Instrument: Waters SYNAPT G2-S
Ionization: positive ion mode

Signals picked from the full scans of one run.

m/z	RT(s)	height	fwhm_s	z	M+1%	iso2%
130.065	259	2.9e4	20	-	-	-
147.076	259	2.1e4	13	-	-	-
129.065	259	1.9e4	13	-	-	-
285.183	259	1.7e4	17	-	-	-
125.095	259	1.5e4	13	1	8	-
328.209	259	1.2e4	13	1	18	-
355.170	259	8.8e3	17	-	-	-
253.153	259	6.0e3	17	-	-	-
267.118	259	4.5e3	21	1	20	-
159.116	259	2.5e3	17	-	-	-
353.157	259	2.3e3	25	-	-	-
369.149	262	1.1e6	13	1	15	2
293.145	262	5.0e5	13	1	12	2
311.147	262	1.1e5	17	1	15	-
385.120	262	3.4e4	28	1	16	-
135.116	262	2.7e4	13	-	-	-
107.085	262	1.9e4	13	-	-	-
153.127	262	1.5e4	20	-	-	-
193.119	262	1.5e4	17	-	-	-
247.131	262	1.4e4	13	-	-	-
391.130	262	1.3e4	17	1	18	-
283.152	262	1.2e4	13	-	-	-
275.126	262	1.1e4	17	-	-	-
400.078	262	1.0e4	15	1	41	-
329.157	262	6.2e3	28	-	-	-
431.120	262	5.3e3	23	-	-	-
231.136	262	4.5e3	17	-	-	-
229.121	262	4.2e3	13	1	19	-
257.116	262	4.0e3	28	-	-	-
445.144	262	3.9e3	23	-	-	-
105.069	262	3.7e3	17	-	-	-
409.179	262	3.6e3	17	1	15	-
219.136	262	3.5e3	20	-	-	-
118.065	262	3.4e3	17	-	-	-
172.975	262	3.3e3	17	-	-	-
163.110	262	3.0e3	17	-	-	-
141.017	262	2.9e3	28	-	-	-
177.126	262	2.9e3	20	-	-	-
223.131	262	2.8e3	25	-	-	-
205.121	262	2.3e3	20	-	-	-
143.085	262	2.3e3	13	-	-	-
429.169	267	2.8e4	25	-	-	-
149.132	267	2.7e3	33	-	-	-
235.131	267	2.6e3	25	-	-	-
253.140	267	2.5e3	25	-	-	-
223.071	271	4.4e3	25	-	-	-
354.225	274	3.7e3	28	-	-	-
369.149	279	1.6e5	12	1	14	-
311.146	279	1.1e4	12	-	-	-
193.061	279	1.1e4	12	-	-	-
391.131	279	9.0e3	12	-	-	-
293.136	279	7.6e3	20	-	-	-
286.199	279	7.2e3	16	-	-	-
184.055	279	4.5e3	12	-	-	-
265.141	279	4.1e3	12	-	-	-
333.128	279	3.5e3	16	-	-	-
328.209	282	7.2e3	24	1	23	-
121.064	287	6.9e3	28	-	-	-
411.159	287	2.7e3	31	1	19	-
330.225	295	2.8e4	15	-	-	-
369.148	295	1.4e4	15	-	-	-
452.187	295	8.9e3	24	-	-	-
267.118	299	1.7e4	20	1	15	-
303.084	299	8.3e3	28	1	14	-
449.173	299	5.3e3	20	-	-	-
203.105	299	3.6e3	24	-	-	-
501.095	299	2.6e3	24	-	-	-
209.115	299	2.4e3	23	-	-	-
181.084	302	3.1e3	20	-	-	-
450.172	307	2.3e4	20	-	-	-
195.911	307	3.3e3	89	-	-	-
383.129	310	4.2e3	21	-	-	-
207.100	310	2.9e3	16	-	-	-
233.077	310	2.3e3	16	-	-	-
286.199	315	1.5e6	13	1	14	-
227.126	315	4.7e4	13	-	-	-
308.181	315	9.0e3	16	-	-	-
249.108	315	8.4e3	16	1	15	-
407.161	315	6.2e3	21	-	-	-
297.165	315	3.5e3	28	1	21	-
125.095	315	2.4e3	21	-	-	-
137.987	318	3.0e3	209	-	-	-
497.136	318	2.7e3	15	-	-	-
363.102	323	4.2e3	15	-	-	-
379.133	323	3.8e3	16	-	-	-
463.153	326	5.8e4	12	1	23	-
151.075	326	2.2e4	12	-	-	-
247.131	326	8.3e3	12	-	-	-
265.140	326	4.1e3	12	-	-	-
229.120	326	2.8e3	16	-	-	-
115.054	326	2.7e3	16	-	-	-
113.963	326	2.6e3	263	-	-	-
123.079	326	2.3e3	15	-	-	-
328.209	335	1.1e4	20	-	-	-
371.164	338	3.7e4	12	-	-	-
295.152	338	5.7e3	21	-	-	-
313.162	338	4.5e3	16	-	-	-
277.140	338	3.4e3	16	-	-	-
393.146	338	2.9e3	28	-	-	-
286.199	343	1.0e5	16	1	15	-
